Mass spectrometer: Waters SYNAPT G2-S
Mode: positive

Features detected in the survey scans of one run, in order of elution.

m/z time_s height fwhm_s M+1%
949.702 855 2.9e2 3 -
959.720 855 2.8e2 9 -
643.523 855 2.1e2 2 -
158.013 855 3.5e2 4 -
381.252 855 3.0e2 6 -
608.359 855 2.7e2 6 -
945.779 855 4.7e2 3 -
926.688 855 4.4e2 2 -
812.609 855 3.4e2 6 -
841.619 855 3.4e2 4 -
743.577 855 3.1e2 6 -
719.552 855 2.8e2 3 -
960.724 855 2.7e2 3 -
761.597 855 2.6e2 5 -
827.604 855 2.6e2 3 -
890.581 855 2.3e2 2 -
945.720 856 4.7e2 1 -
973.692 856 4.0e2 2 -
573.483 856 3.9e2 3 -
811.600 856 3.6e2 3 -
788.609 856 3.4e2 9 -
421.353 856 3.0e2 2 -
631.468 856 2.9e2 6 -
954.733 856 2.6e2 5 -
789.534 856 2.1e2 3 -
668.624 856 3.9e2 3 -
903.722 856 3.9e2 4 -
967.718 856 3.7e2 3 -
871.733 856 3.1e2 4 -
607.347 856 2.5e2 3 -
783.577 856 4.1e2 6 -
939.690 856 3.3e2 4 71
957.673 856 3.2e2 3 -
931.731 856 3.0e2 2 -
613.480 856 2.9e2 6 -
441.326 856 2.7e2 1 -
626.368 856 2.6e2 2 -
923.689 856 5.0e2 2 -
957.699 856 4.5e2 3 -
631.493 856 4.0e2 5 -
859.701 856 3.5e2 7 -
788.578 856 3.4e2 3 -
717.552 856 2.7e2 3 -
959.732 856 2.4e2 3 -
817.562 856 2.3e2 3 -
821.572 856 2.2e2 3 -
797.603 857 4.8e2 2 -
339.289 857 4.3e2 4 -
1159.812 857 3.8e2 3 -
619.622 857 3.7e2 11 -
803.590 857 3.4e2 3 -
973.673 857 3.3e2 2 -
385.345 857 2.8e2 2 -
469.351 857 2.3e2 2 -
801.592 857 4.4e2 2 -
929.698 857 4.1e2 3 -
279.231 857 4.0e2 15 -
363.309 857 3.9e2 2 -
579.533 857 3.8e2 4 -
907.698 857 3.7e2 10 -
912.718 857 3.6e2 1 -
187.145 857 3.2e2 12 -
971.687 857 2.7e2 2 -
768.928 857 2.7e2 5 -
377.198 857 2.3e2 2 -
338.342 857 4.4e2 13 -
815.603 857 4.3e2 3 -
640.587 857 3.3e2 5 -
605.607 857 3.1e2 3 -
658.511 857 2.7e2 1 -
772.927 857 2.7e2 1 -
841.597 857 2.6e2 3 -
170.129 857 4.6e2 3 -
641.510 857 4.4e2 6 -
942.719 857 4.3e2 9 -
955.707 857 4.0e2 9 -
333.335 857 3.9e2 25 -
815.562 857 3.9e2 9 -
951.721 857 3.8e2 12 -
385.310 857 3.7e2 5 -
171.149 857 3.5e2 25 -
327.237 857 3.4e2 3 -
837.573 857 3.4e2 2 -
549.488 857 3.2e2 11 -
701.533 857 2.9e2 2 -
956.687 857 2.7e2 12 -
975.715 857 2.7e2 3 -
946.793 857 2.3e2 4 -
799.558 858 4.2e2 3 -
341.092 858 4.1e2 7 -
817.617 858 3.8e2 2 -
737.945 858 3.7e2 3 -
738.624 858 3.6e2 4 -
845.598 858 3.2e2 2 -
953.752 858 3.1e2 2 -
924.692 858 3.0e2 5 -
797.636 858 2.9e2 1 -
757.553 858 2.9e2 3 -
873.599 858 2.7e2 4 -
994.744 858 2.3e2 2 -
